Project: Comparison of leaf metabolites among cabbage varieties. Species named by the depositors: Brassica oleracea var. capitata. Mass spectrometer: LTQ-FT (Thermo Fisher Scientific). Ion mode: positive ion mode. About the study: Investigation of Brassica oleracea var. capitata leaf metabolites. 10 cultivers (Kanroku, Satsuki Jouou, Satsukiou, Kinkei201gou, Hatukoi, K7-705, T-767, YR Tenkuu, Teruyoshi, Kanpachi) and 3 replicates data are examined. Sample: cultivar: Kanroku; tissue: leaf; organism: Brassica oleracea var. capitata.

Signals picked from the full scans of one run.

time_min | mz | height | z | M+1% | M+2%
45.41 | 327.271 | 2.2e4 | - | - | -
45.41 | 629.194 | 1.4e4 | - | - | -
45.41 | 223.534 | 1.1e4 | - | - | -
45.41 | 1140.571 | 8.2e3 | - | - | -
45.44 | 381.035 | 3.7e4 | - | - | -
45.44 | 309.997 | 2.3e4 | - | - | -
45.44 | 480.157 | 1.5e4 | - | - | -
45.44 | 609.238 | 1.3e4 | - | - | -
45.44 | 1219.779 | 1.3e4 | - | - | -
45.44 | 610.306 | 6.7e3 | - | - | -
45.47 | 540.604 | 1.3e4 | - | - | -
45.47 | 1279.711 | 8.6e3 | - | - | -
45.47 | 833.472 | 8.0e3 | - | - | -
45.47 | 554.154 | 6.3e3 | - | - | -
45.50 | 1124.722 | 2.4e4 | - | - | -
45.53 | 236.177 | 1.0e4 | - | - | -
45.55 | 539.627 | 1.3e4 | - | - | -
45.58 | 757.519 | 1.3e4 | - | - | -
45.58 | 573.487 | 1.1e4 | - | - | -
45.58 | 756.590 | 7.1e3 | - | - | -
45.58 | 311.994 | 6.6e3 | - | - | -
45.61 | 828.511 | 2.3e4 | - | - | -
45.61 | 249.206 | 1.3e4 | - | - | -
45.61 | 767.487 | 1.1e4 | - | - | -
45.64 | 308.000 | 3.1e4 | - | - | -
45.64 | 756.539 | 2.3e4 | 1 | 56 | -
45.64 | 345.282 | 1.7e4 | - | - | -
45.64 | 740.522 | 1.2e4 | - | - | -
45.64 | 759.483 | 1.1e4 | - | - | -
45.64 | 381.029 | 1.1e4 | - | - | -
45.67 | 717.571 | 4.4e4 | - | - | -
45.67 | 609.270 | 2.5e4 | - | - | -
45.67 | 1102.636 | 1.4e4 | - | - | -
45.67 | 1118.764 | 1.3e4 | - | - | -
45.67 | 1124.537 | 8.3e3 | - | - | -
45.67 | 707.481 | 7.5e3 | - | - | -
45.70 | 1123.717 | 3.7e4 | - | - | -
45.70 | 381.035 | 3.6e4 | - | - | -
45.70 | 266.232 | 2.9e4 | - | - | -
45.70 | 609.237 | 1.4e4 | - | - | -
45.70 | 712.427 | 1.3e4 | - | - | -
45.70 | 1101.632 | 1.2e4 | - | - | -
45.70 | 378.049 | 1.1e4 | - | - | -
45.73 | 309.997 | 2.2e4 | - | - | -
45.73 | 269.813 | 1.3e4 | - | - | -
45.73 | 726.442 | 1.3e4 | - | - | -
45.73 | 707.433 | 6.7e3 | - | - | -
45.75 | 756.516 | 1.9e4 | 1 | 31 | -
45.75 | 959.649 | 1.3e4 | - | - | -
45.75 | 833.501 | 1.3e4 | - | - | -
45.75 | 716.534 | 1.1e4 | - | - | -
45.75 | 359.750 | 1.1e4 | - | - | -
45.75 | 811.345 | 7.2e3 | - | - | -
45.75 | 610.306 | 6.5e3 | - | - | -
45.78 | 726.378 | 1.6e4 | - | - | -
45.78 | 540.596 | 7.4e3 | - | - | -
45.78 | 811.880 | 6.5e3 | - | - | -
45.84 | 327.271 | 2.4e4 | - | - | -
45.84 | 249.206 | 1.2e4 | - | - | -
45.84 | 757.542 | 7.0e3 | - | - | -
45.87 | 266.232 | 2.2e4 | - | - | -
45.87 | 709.496 | 8.9e3 | - | - | -
45.87 | 237.187 | 6.1e3 | - | - | -
45.90 | 382.029 | 3.1e4 | - | - | -
45.90 | 653.381 | 1.4e4 | - | - | -
45.93 | 235.165 | 1.4e4 | - | - | -
45.93 | 1119.768 | 9.1e3 | - | - | -
45.93 | 775.500 | 7.6e3 | - | - | -
45.93 | 1139.696 | 7.0e3 | - | - | -
45.96 | 381.035 | 3.6e4 | - | - | -
45.96 | 380.037 | 2.3e4 | - | - | -
45.96 | 556.173 | 1.7e4 | - | - | -
45.99 | 309.997 | 2.2e4 | - | - | -
45.99 | 1317.752 | 1.2e4 | - | - | -
45.99 | 338.342 | 9.9e3 | - | - | -
46.02 | 1142.657 | 1.1e4 | - | - | -
46.02 | 359.748 | 1.0e4 | - | - | -
46.02 | 605.381 | 9.2e3 | - | - | -
46.02 | 757.577 | 7.3e3 | - | - | -
46.02 | 1140.577 | 7.0e3 | - | - | -
46.05 | 697.479 | 9.8e3 | - | - | -
46.08 | 609.270 | 3.1e4 | - | - | -
46.08 | 726.378 | 1.4e4 | - | - | -
46.08 | 727.453 | 8.2e3 | - | - | -
46.11 | 694.453 | 1.2e4 | - | - | -
46.11 | 810.939 | 8.8e3 | - | - | -
46.11 | 741.472 | 6.8e3 | - | - | -
46.14 | 1101.632 | 1.3e4 | - | - | -
46.14 | 727.329 | 8.7e3 | - | - | -
46.14 | 707.428 | 7.8e3 | - | - | -
46.17 | 327.271 | 2.4e4 | - | - | -
46.17 | 658.416 | 1.8e4 | - | - | -
46.17 | 718.546 | 1.6e4 | - | - | -
46.17 | 235.165 | 9.3e3 | - | - | -
46.17 | 1101.766 | 8.8e3 | - | - | -
46.20 | 767.484 | 9.7e3 | - | - | -
46.20 | 1146.753 | 8.3e3 | - | - | -
46.20 | 1120.662 | 7.0e3 | - | - | -
46.23 | 541.281 | 3.6e4 | - | - | -
46.23 | 818.914 | 1.2e4 | - | - | -
46.26 | 493.117 | 2.4e4 | - | - | -
46.26 | 853.495 | 1.4e4 | - | - | -
46.26 | 671.464 | 1.3e4 | - | - | -
46.29 | 811.920 | 2.5e4 | 2 | 50 | -
46.29 | 888.533 | 1.3e4 | - | - | -
46.29 | 1140.706 | 6.2e3 | - | - | -
46.31 | 309.997 | 2.6e4 | - | - | -
46.31 | 1083.687 | 1.2e4 | - | - | -
46.34 | 726.335 | 1.1e4 | - | - | -
46.34 | 1102.618 | 1.1e4 | - | - | -
46.34 | 740.523 | 1.1e4 | - | - | -
46.37 | 1142.662 | 1.1e4 | - | - | -
46.37 | 1123.790 | 7.2e3 | - | - | -
46.40 | 308.000 | 3.1e4 | - | - | -
46.40 | 1119.769 | 1.0e4 | - | - | -
46.40 | 389.112 | 7.9e3 | - | - | -
46.43 | 696.468 | 1.4e4 | - | - | -
46.43 | 810.454 | 1.3e4 | - | - | -
46.43 | 1106.670 | 1.2e4 | - | - | -
46.43 | 480.157 | 1.2e4 | - | - | -
46.43 | 726.391 | 1.1e4 | - | - | -
46.43 | 709.496 | 8.0e3 | - | - | -
46.43 | 540.622 | 7.7e3 | - | - | -
46.46 | 610.271 | 1.5e4 | - | - | -
46.46 | 338.342 | 1.2e4 | - | - | -
46.46 | 359.752 | 1.2e4 | - | - | -
46.46 | 726.470 | 8.5e3 | - | - | -
46.46 | 1139.586 | 8.1e3 | - | - | -
46.49 | 327.271 | 2.7e4 | - | - | -
46.49 | 266.232 | 2.3e4 | - | - | -
46.49 | 684.430 | 1.3e4 | - | - | -
46.49 | 235.165 | 1.0e4 | - | - | -
46.49 | 608.267 | 9.7e3 | - | - | -
46.52 | 235.185 | 1.1e4 | - | - | -
46.52 | 1123.533 | 9.8e3 | - | - | -
46.52 | 810.502 | 9.6e3 | - | - | -
46.52 | 883.505 | 8.7e3 | - | - | -
46.54 | 308.000 | 2.8e4 | - | - | -
46.54 | 377.046 | 1.3e4 | - | - | -
46.57 | 266.232 | 2.7e4 | - | - | -
46.57 | 224.185 | 7.8e3 | - | - | -
46.57 | 382.038 | 7.3e3 | - | - | -
46.60 | 345.282 | 1.9e4 | - | - | -
46.60 | 818.914 | 1.3e4 | - | - | -
46.63 | 1317.753 | 1.3e4 | - | - | -
46.63 | 253.086 | 1.2e4 | - | - | -
46.63 | 397.383 | 9.9e3 | - | - | -
46.66 | 1101.613 | 1.3e4 | - | - | -
46.66 | 726.345 | 1.1e4 | - | - | -
46.66 | 1124.538 | 9.0e3 | - | - | -
46.69 | 308.000 | 2.6e4 | - | - | -
46.69 | 683.465 | 6.6e3 | - | - | -
46.72 | 723.459 | 8.1e3 | - | - | -
46.75 | 327.271 | 2.6e4 | - | - | -
46.75 | 380.038 | 2.6e4 | - | - | -
46.75 | 622.302 | 1.3e4 | - | - | -
46.75 | 740.522 | 1.2e4 | - | - | -
46.78 | 382.029 | 3.2e4 | - | - | -
46.78 | 235.165 | 9.0e3 | - | - | -
46.81 | 309.997 | 2.8e4 | - | - | -
46.81 | 757.544 | 1.1e4 | - | - | -
46.81 | 694.453 | 8.7e3 | - | - | -
46.81 | 311.995 | 8.7e3 | - | - | -
46.81 | 1125.758 | 7.6e3 | - | - | -
46.81 | 497.111 | 7.2e3 | - | - | -
46.83 | 379.046 | 1.5e4 | - | - | -
46.83 | 669.449 | 1.0e4 | - | - | -
46.83 | 540.594 | 8.4e3 | 3 | 128 | -
46.83 | 810.959 | 7.2e3 | - | - | -
46.83 | 540.623 | 6.4e3 | - | - | -
46.86 | 726.442 | 1.8e4 | - | - | -
46.86 | 377.046 | 1.3e4 | - | - | -
46.86 | 1106.670 | 1.3e4 | - | - | -
46.86 | 1125.610 | 1.3e4 | - | - | -
46.89 | 495.114 | 2.9e4 | - | - | -
46.89 | 707.431 | 8.5e3 | - | - | -
46.89 | 555.182 | 7.9e3 | - | - | -
46.92 | 327.271 | 2.2e4 | - | - | -
46.92 | 223.541 | 1.1e4 | - | - | -
46.92 | 756.573 | 1.0e4 | - | - | -
46.92 | 727.328 | 9.2e3 | - | - | -
46.92 | 325.321 | 6.8e3 | - | - | -
46.95 | 1101.768 | 7.3e3 | - | - | -
46.95 | 377.050 | 6.9e3 | - | - | -
46.98 | 726.471 | 7.1e3 | - | - | -
46.98 | 757.521 | 7.0e3 | - | - | -
47.01 | 249.206 | 1.1e4 | - | - | -
47.01 | 541.616 | 9.2e3 | - | - | -
47.03 | 1123.716 | 3.6e4 | - | - | -
47.03 | 382.029 | 3.0e4 | - | - | -
47.03 | 309.997 | 2.4e4 | - | - | -
47.03 | 810.939 | 1.3e4 | - | - | -
47.07 | 380.037 | 2.2e4 | - | - | -
47.07 | 1125.617 | 1.2e4 | - | - | -
47.07 | 1124.537 | 8.4e3 | - | - | -
47.07 | 1118.792 | 8.4e3 | - | - | -
47.09 | 541.281 | 3.1e4 | - | - | -
47.09 | 1139.571 | 1.2e4 | - | - | -
47.15 | 810.900 | 3.3e4 | - | - | -
47.15 | 555.175 | 2.5e4 | - | - | -
